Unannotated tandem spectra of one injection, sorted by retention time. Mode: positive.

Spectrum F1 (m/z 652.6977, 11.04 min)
mz:
424.2787 432.2717 438.2917 446.2847 467.3106 468.3052 475.3121 512.3338 637.4146 652.6880
Abundance:
35 29 36 38 31 34 46 30 31 1000

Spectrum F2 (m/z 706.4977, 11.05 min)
mz:
409.2709 438.2916 447.2959 467.3127 496.3343 505.3373 563.3790 621.4210 679.4621 706.4885
Abundance:
62 58 65 63 57 49 49 51 52 1000

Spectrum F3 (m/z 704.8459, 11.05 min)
mz:
389.2558 409.2720 438.2922 447.2971 467.3135 496.3341 505.3383 563.3799 621.4194 679.4638
Abundance:
715 837 1000 963 893 863 844 775 752 949

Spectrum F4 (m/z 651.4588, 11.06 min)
mz:
117.0969 133.0901 389.2493 438.2885 447.2930 475.3095 496.3354 556.3638 563.3698 649.4244
Abundance:
935 638 594 564 783 587 1000 576 623 718

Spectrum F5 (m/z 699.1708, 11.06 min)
mz:
117.0971 175.1388 389.2550 409.2713 438.2930 447.2958 467.3130 505.3378 563.3793 621.4227
Abundance:
903 809 768 731 965 1000 782 979 922 795

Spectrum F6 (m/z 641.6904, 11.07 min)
mz:
424.2769 431.2849 432.2743 438.2909 461.2954 482.3221 511.3428 518.3456 525.3526 641.6811
Abundance:
35 33 33 27 31 44 46 31 28 1000

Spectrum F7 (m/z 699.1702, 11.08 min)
mz:
117.0969 389.2542 409.2732 438.2904 447.2967 467.3138 505.3357 563.3804 621.4210 679.4628
Abundance:
792 629 749 715 1000 763 696 792 691 629

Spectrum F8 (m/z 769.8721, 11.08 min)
mz:
117.0971 175.1360 446.2866 447.2942 467.3136 475.3118 505.3356 533.3536 721.1627 769.8630
Abundance:
40 33 35 32 38 34 32 35 36 1000

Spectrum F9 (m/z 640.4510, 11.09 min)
mz:
87.0501 117.0953 361.2286 409.2739 424.2772 446.2879 460.3062 489.3242 496.3404 525.3528
Abundance:
607 840 607 698 792 652 670 675 632 1000

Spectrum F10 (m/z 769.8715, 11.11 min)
mz:
389.2541 446.2872 467.3098 475.3097 504.3293 562.3724 679.4621 706.4879 737.5016 769.8607
Abundance:
29 34 41 37 34 35 33 34 37 1000

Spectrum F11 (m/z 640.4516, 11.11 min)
mz:
117.0978 175.1364 438.2887 460.3061 489.3211 497.3293 554.3716 563.3574 598.3965 621.4277
Abundance:
751 751 779 877 691 674 1000 723 684 695

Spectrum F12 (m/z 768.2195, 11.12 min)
mz:
117.0965 405.2522 447.2953 467.3132 475.3142 504.3295 505.3362 533.3491 621.4235 679.4598
Abundance:
1000 775 951 878 953 987 779 854 802 756

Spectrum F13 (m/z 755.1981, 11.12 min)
mz:
117.0964 438.2902 453.2967 467.3122 482.3163 511.3370 706.1507 706.4863 706.8220 737.5057
Abundance:
543 474 595 544 587 540 743 1000 927 474

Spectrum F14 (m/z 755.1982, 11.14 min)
mz:
395.2525 424.2777 453.2972 467.3124 482.3148 505.3363 540.3573 706.1516 706.4820 706.8225
Abundance:
455 720 610 511 662 493 454 594 1000 626

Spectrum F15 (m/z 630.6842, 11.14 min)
mz:
87.0519 99.0859 175.1359 226.9594 424.2698 438.2872 460.3035 489.3300 518.3435 525.8566
Abundance:
581 622 629 686 670 632 1000 606 667 581

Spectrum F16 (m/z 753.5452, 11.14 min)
mz:
117.0967 395.2554 438.2899 453.2925 467.3102 511.3389 621.4204 706.1505 706.4845 706.8258
Abundance:
531 465 525 608 525 544 501 841 1000 571

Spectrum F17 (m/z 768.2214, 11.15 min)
mz:
117.0962 175.1389 417.2691 446.2885 447.2946 475.3060 533.3484 621.4183 679.4635 753.4967
Abundance:
1000 750 566 724 751 619 694 738 558 622

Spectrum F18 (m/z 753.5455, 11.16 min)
mz:
395.2557 419.2668 447.2947 482.3190 496.3373 511.3401 706.1561 706.4886 706.8271 737.5043
Abundance:
582 465 506 478 481 549 781 1000 490 476

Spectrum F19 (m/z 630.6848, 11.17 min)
mz:
380.2510 409.2721 438.2995 447.2975 460.3102 467.3146 468.3079 489.3276 547.3763 576.3975
Abundance:
742 751 1000 779 658 901 838 963 676 629

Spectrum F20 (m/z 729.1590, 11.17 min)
mz:
706.1548 706.4893 706.8228 707.1572 707.4926 725.5002 725.8347 726.1725 726.5038 726.8408
Abundance:
808 1000 562 286 141 304 411 343 192 62

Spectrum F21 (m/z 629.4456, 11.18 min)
mz:
226.9570 409.2728 431.2834 438.2912 447.3011 461.2931 467.3123 489.3257 518.3481 541.3517
Abundance:
633 694 660 1000 614 579 756 584 786 566

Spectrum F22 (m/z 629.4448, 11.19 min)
mz:
158.9700 409.2718 431.2841 433.2888 438.7959 447.2988 467.3164 496.3316 518.3454 525.3447
Abundance:
823 969 688 764 1000 726 993 896 674 792

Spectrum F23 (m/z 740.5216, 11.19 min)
mz:
117.0976 433.2824 438.2897 447.2934 460.3034 467.3134 489.3316 547.3647 737.5036 740.5129
Abundance:
43 38 38 41 57 50 47 37 42 1000

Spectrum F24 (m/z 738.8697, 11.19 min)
mz:
117.0970 389.2565 409.2744 431.2870 447.2950 460.3090 563.3806 621.4185 735.8405 736.5009
Abundance:
1000 828 697 814 741 638 660 634 726 670

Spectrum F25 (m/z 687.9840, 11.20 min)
mz:
115.0812 117.0966 175.1381 389.2505 432.2736 496.3350 504.3353 667.4495 685.7201 686.4487
Abundance:
794 829 929 847 954 837 1000 957 840 1000

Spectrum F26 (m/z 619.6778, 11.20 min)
mz:
117.0981 175.1382 409.2715 438.2969 467.3129 490.3145 555.3715 609.3978 617.4105 617.9095
Abundance:
404 539 526 678 362 282 282 294 1000 377

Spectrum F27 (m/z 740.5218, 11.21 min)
mz:
117.0968 431.2824 438.2908 447.2966 460.3025 467.3140 489.3227 518.3450 525.3512 737.5015
Abundance:
976 1000 888 634 873 647 951 653 732 814

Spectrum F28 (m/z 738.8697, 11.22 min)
mz:
117.0965 175.1383 402.2651 433.2802 447.2921 460.3054 489.3273 505.3383 547.3668 723.4887
Abundance:
799 906 842 702 1000 769 822 710 834 751

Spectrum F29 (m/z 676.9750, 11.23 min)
mz:
117.0961 133.0914 417.2695 461.2915 467.3095 592.3903 606.4032 674.4534 675.4506 676.9684
Abundance:
785 668 732 605 764 597 651 683 651 1000

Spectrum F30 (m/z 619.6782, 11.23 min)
mz:
186.1327 409.2752 438.2917 447.2978 467.3116 489.3104 525.3571 554.3801 617.4130 617.9067
Abundance:
470 487 644 408 1000 439 735 544 809 459

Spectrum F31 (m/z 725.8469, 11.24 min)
mz:
380.2494 389.2529 438.2912 447.2946 467.3121 496.3329 525.3525 706.1527 706.4858 706.8239
Abundance:
305 319 322 319 485 377 389 1000 865 627

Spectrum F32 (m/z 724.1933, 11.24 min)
mz:
409.2716 438.2932 447.2962 467.3105 706.1529 706.4871 720.8276 721.1608 721.4968 721.8334
Abundance:
397 469 427 497 536 627 902 1000 657 439

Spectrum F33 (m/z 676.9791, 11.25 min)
mz:
117.0956 133.0896 175.1385 475.3059 525.8555 584.3859 656.4370 674.4501 675.4464 676.9693
Abundance:
391 334 413 477 390 340 478 469 452 1000

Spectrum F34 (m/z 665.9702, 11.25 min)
mz:
175.1383 226.9559 417.2657 454.2804 526.3480 533.3523 584.3881 663.4449 663.6898 663.9461
Abundance:
632 1000 469 461 494 469 531 838 720 768

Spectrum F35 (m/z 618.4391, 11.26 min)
mz:
133.0906 380.2487 409.2718 467.3152 490.3136 496.3294 525.3590 525.8578 548.8631 554.3641
Abundance:
485 854 1000 624 547 660 657 547 485 631

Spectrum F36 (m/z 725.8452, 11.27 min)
mz:
409.2716 438.2904 447.2938 467.3103 496.3342 505.3373 525.3531 554.3767 679.4634 706.4869
Abundance:
903 845 748 944 767 643 667 645 730 1000

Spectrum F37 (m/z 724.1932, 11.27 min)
mz:
380.2495 409.2699 438.2887 447.2961 467.3116 496.3318 505.3371 679.4617 721.1633 721.4926
Abundance:
728 862 859 897 973 793 786 838 1000 737

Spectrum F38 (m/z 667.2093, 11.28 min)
mz:
158.9700 417.2709 424.2791 438.2963 446.2911 475.3121 483.3080 490.3201 533.3505 591.3987
Abundance:
633 556 675 744 1000 931 669 486 599 580

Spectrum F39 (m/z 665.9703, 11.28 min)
mz:
117.0968 226.9554 388.2441 439.2806 446.2828 475.3055 533.3493 663.4470 663.7047 665.9607
Abundance:
441 580 483 520 442 441 493 716 480 1000

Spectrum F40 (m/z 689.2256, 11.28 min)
mz:
157.1250 409.2716 467.3095 496.3304 621.4089 670.2090 670.4634 686.8031 687.1389 687.4764
Abundance:
400 553 450 531 466 692 670 1000 770 722

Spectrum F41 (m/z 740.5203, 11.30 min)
mz:
117.0969 431.2824 433.2804 438.2912 447.2946 460.3054 489.3238 518.3453 737.5037 740.5109
Abundance:
37 42 35 44 36 45 39 36 38 1000

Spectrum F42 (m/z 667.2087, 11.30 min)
mz:
117.0961 226.9563 395.2510 417.2691 438.2903 446.2912 496.3303 504.3288 526.3557 554.3683
Abundance:
733 634 636 893 914 891 893 1000 640 668

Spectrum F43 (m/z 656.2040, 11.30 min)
mz:
117.0966 157.1287 226.9571 395.2499 424.2793 453.2972 475.3102 526.3467 652.6866 652.9412
Abundance:
605 525 525 581 1000 564 651 591 755 610

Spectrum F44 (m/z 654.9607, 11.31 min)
mz:
133.0910 475.3021 511.3350 526.3444 533.3447 651.9311 652.4363 652.6857 652.9359 653.1911
Abundance:
440 455 423 668 430 387 1000 838 935 440

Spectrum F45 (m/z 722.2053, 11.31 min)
mz:
389.2546 409.2724 438.2914 447.2964 467.3112 496.3340 505.3353 525.3539 621.4213 679.4625
Abundance:
605 963 1000 889 873 787 651 562 690 613

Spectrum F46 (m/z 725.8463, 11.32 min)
mz:
389.2551 409.2692 438.2906 447.2952 467.3104 496.3327 505.3362 525.3546 621.4209 679.4608
Abundance:
534 857 1000 742 938 741 534 665 638 632

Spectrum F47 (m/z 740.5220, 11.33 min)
mz:
402.2635 409.2686 431.2817 438.2899 460.3070 489.3237 496.3312 518.3436 679.4637 737.5005
Abundance:
704 757 777 860 898 957 790 719 725 1000

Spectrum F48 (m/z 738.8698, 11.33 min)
mz:
175.1376 402.2614 431.2829 433.2767 447.2971 460.3039 467.3123 489.3229 496.3312 736.7377
Abundance:
655 675 1000 796 679 864 815 864 609 819

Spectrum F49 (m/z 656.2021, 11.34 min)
mz:
117.0966 133.0892 175.1370 417.2664 424.2743 446.2905 490.3110 511.3425 540.3563 555.3645
Abundance:
988 683 745 1000 882 699 668 814 671 730

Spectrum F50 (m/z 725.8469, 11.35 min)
mz:
380.2492 409.2697 438.2898 447.2953 467.3121 496.3329 505.3357 525.3544 621.4199 679.4599
Abundance:
635 796 1000 749 905 941 599 561 571 668

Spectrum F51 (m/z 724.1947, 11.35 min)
mz:
380.2484 389.2519 409.2704 438.2907 447.2959 467.3118 496.3319 505.3378 525.3547 679.4603
Abundance:
706 727 791 1000 865 884 827 734 648 831

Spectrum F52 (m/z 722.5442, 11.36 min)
mz:
380.2495 389.2540 409.2701 438.2910 447.2941 467.3109 496.3324 505.3377 525.3527 679.4611
Abundance:
643 636 919 933 891 1000 855 699 697 812

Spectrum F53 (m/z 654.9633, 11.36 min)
mz:
233.1794 389.2542 395.2558 417.2685 419.2651 431.2773 453.2957 467.3115 533.3489 652.4395
Abundance:
619 670 673 703 738 638 763 616 1000 692

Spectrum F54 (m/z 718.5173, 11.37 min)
mz:
117.0967 409.2704 438.2925 447.2953 467.3127 496.3303 505.3352 525.3561 621.4177 679.4589
Abundance:
950 943 962 946 1000 805 891 730 817 853

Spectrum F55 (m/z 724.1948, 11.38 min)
mz:
389.2548 409.2701 438.2903 447.2960 467.3118 496.3335 505.3368 525.3545 621.4201 679.4625
Abundance:
706 903 1000 986 986 883 667 612 707 823

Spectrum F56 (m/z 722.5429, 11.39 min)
mz:
380.2496 389.2545 409.2696 438.2906 447.2953 467.3117 496.3321 525.3530 621.4179 679.4618
Abundance:
612 663 853 918 822 1000 855 677 613 709

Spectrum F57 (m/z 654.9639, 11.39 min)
mz:
117.0967 133.0916 157.1272 226.9585 438.2903 461.2954 467.3061 511.3390 519.3373 598.4048
Abundance:
1000 697 819 685 918 636 697 750 615 650

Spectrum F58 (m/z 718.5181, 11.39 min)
mz:
117.0966 380.2497 389.2558 409.2713 438.2909 447.2948 467.3126 496.3316 505.3367 563.3770
Abundance:
751 798 742 761 879 1000 878 756 869 789

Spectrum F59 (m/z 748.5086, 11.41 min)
mz:
725.4993 725.8344 726.1699 726.5035 726.8381 727.1749 744.8450 745.1784 745.5123 745.8456
Abundance:
971 1000 671 330 139 28 90 77 84 52

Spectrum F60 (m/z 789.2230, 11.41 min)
mz:
117.0956 175.1386 438.2869 475.3101 505.3343 533.3528 725.4990 725.8325 726.1735 740.5225
Abundance:
742 808 655 1000 612 623 701 890 610 677

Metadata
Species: Mus musculus
MS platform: impact
Run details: extract: 50% methanol; health: Chagas disease (infected); method: LC-MS C18 positive ESI, maXis Impact; latitude and longitude as deposited: 32.84 N, 117.26 W; infection phase: post; treatment: Trypanosoma cruzi infection (CL+Luc); material: feces; time: day 28 post-infection
